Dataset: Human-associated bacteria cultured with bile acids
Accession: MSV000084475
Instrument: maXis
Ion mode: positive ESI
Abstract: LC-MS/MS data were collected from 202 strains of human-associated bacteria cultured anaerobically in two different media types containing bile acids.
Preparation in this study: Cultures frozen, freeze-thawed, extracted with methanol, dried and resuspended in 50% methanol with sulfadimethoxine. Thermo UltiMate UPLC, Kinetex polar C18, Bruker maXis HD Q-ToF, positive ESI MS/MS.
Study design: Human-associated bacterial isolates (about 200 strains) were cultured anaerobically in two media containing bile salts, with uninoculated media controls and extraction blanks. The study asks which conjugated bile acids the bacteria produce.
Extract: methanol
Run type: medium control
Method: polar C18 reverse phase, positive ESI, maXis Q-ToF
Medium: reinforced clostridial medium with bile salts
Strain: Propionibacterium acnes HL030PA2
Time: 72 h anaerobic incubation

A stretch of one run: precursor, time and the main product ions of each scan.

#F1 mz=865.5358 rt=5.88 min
strong (>30%): 437.266 473.241 474.245 475.237
medium (5-30%): 80.947 82.945 438.270 476.241 824.577 849.538

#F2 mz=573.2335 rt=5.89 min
strong (>30%): 437.261
medium (5-30%): 110.072 435.521 438.271 449.261 455.284 470.951 505.255 506.261 573.237

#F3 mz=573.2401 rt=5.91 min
strong (>30%): 437.263 438.273
medium (5-30%): 179.075 413.231 415.282 449.267 505.258 506.263 528.230 540.236

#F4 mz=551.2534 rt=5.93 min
strong (>30%): 437.264
medium (5-30%): 158.962 415.277 417.244 435.412 437.207 438.217 438.270 505.257
weak (<5%): 431.234

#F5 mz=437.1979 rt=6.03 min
strong (>30%): 437.193
medium (5-30%): 128.953 132.982 151.149 188.944 201.129 264.868 306.999 322.272 408.257

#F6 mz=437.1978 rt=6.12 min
strong (>30%): 437.192
medium (5-30%): 82.947 128.953 142.962 157.969 174.974 186.910 198.038 232.914 236.005

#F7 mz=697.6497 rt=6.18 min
strong (>30%): 226.952 360.325
medium (5-30%): 80.950 163.907 276.112 322.982 361.325 368.995 426.780 437.213

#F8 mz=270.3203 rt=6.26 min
strong (>30%): 270.318
medium (5-30%): 82.944 109.102 113.058 132.081 187.227 224.915 259.104
weak (<5%): 255.254

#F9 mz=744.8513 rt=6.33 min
strong (>30%): 200.952
medium (5-30%): 178.853 226.955 252.987 306.312 336.935 377.253 404.914 415.277 437.199

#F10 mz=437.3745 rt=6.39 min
strong (>30%): 128.952 135.118 137.021 161.139 184.886 203.906 268.204 275.201 298.255 403.317

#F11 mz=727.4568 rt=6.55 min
strong (>30%): 320.862 727.457
medium (5-30%): 91.052 158.963 252.877 264.929 301.985 310.922 326.993 477.217

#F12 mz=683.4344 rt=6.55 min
strong (>30%): 683.435
medium (5-30%): 158.964 181.083 216.918 268.944 344.954 355.265 395.932 462.919 548.199

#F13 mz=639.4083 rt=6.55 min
strong (>30%): 639.415
medium (5-30%): 90.976 200.951 215.133 234.915 301.147 343.227 437.191 569.335 609.947

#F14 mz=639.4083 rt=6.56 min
strong (>30%): 639.412
medium (5-30%): 174.954 200.952 226.955 321.141 460.183 505.255 516.744 607.365 637.302

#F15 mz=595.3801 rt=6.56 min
strong (>30%): 595.386
medium (5-30%): 90.973 175.037 184.890 200.954 213.054 214.993 252.873 330.333 453.255

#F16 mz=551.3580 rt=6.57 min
strong (>30%): 551.353
medium (5-30%): 83.060 209.915 326.200 389.246 437.270 465.247 505.246 506.262 549.511

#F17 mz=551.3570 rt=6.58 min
strong (>30%): 551.353
medium (5-30%): 148.984 297.248 325.274 437.263 483.395 491.175 515.335 530.106 548.481

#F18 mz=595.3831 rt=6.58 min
strong (>30%): 252.883 595.385
medium (5-30%): 184.887 262.862 311.293 312.337 343.996 367.365 429.307 593.421

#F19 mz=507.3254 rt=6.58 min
strong (>30%): 507.326
medium (5-30%): 158.966 172.065 186.879 213.054 228.230 250.118 283.272 438.194 445.072

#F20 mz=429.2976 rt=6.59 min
strong (>30%): 90.977 429.300
medium (5-30%): 91.983 137.008 149.095 158.962 226.952 311.293 426.465
weak (<5%): 118.996

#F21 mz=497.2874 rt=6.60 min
strong (>30%): 90.977 429.297
medium (5-30%): 83.060 158.964 226.952 430.300 437.270 447.311 448.311
weak (<5%): 114.950

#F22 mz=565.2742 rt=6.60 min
strong (>30%): 429.299
medium (5-30%): 90.978 158.966 226.952 397.319 430.304 447.310 563.339
weak (<5%): 226.980 312.286

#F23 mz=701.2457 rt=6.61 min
strong (>30%): 226.952
medium (5-30%): 90.977 158.965 643.008
weak (<5%): 147.062 159.967 299.071 305.876 343.226 362.849

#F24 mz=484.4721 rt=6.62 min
strong (>30%): 228.234 255.232 283.264 484.477
medium (5-30%): 229.239 256.267 257.265 284.271 437.265 438.267

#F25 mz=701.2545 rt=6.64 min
strong (>30%): 226.952
medium (5-30%): 90.975 158.964 200.954 294.864
weak (<5%): 159.957 295.017 362.857 362.921 429.302

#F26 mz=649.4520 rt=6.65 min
strong (>30%): 174.953 649.447
medium (5-30%): 130.958 200.950 211.098 237.115 332.869 396.270 397.267 462.957

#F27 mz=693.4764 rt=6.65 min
strong (>30%): 226.952 693.473
medium (5-30%): 90.977 158.967 184.081 184.882 200.951 216.920 230.944 360.320

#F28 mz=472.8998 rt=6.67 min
strong (>30%): 200.953
medium (5-30%): 189.161 218.963 226.952 258.958 269.053 336.925 400.109 428.225 429.350

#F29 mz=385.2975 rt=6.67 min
strong (>30%): 385.293
medium (5-30%): 81.069 95.083 184.889 201.162 229.195 283.267 325.277 336.988 383.271

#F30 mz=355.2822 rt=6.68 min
strong (>30%): 355.280
medium (5-30%): 120.094 142.080 151.080 166.097 167.103 196.172 215.182 229.162 247.168
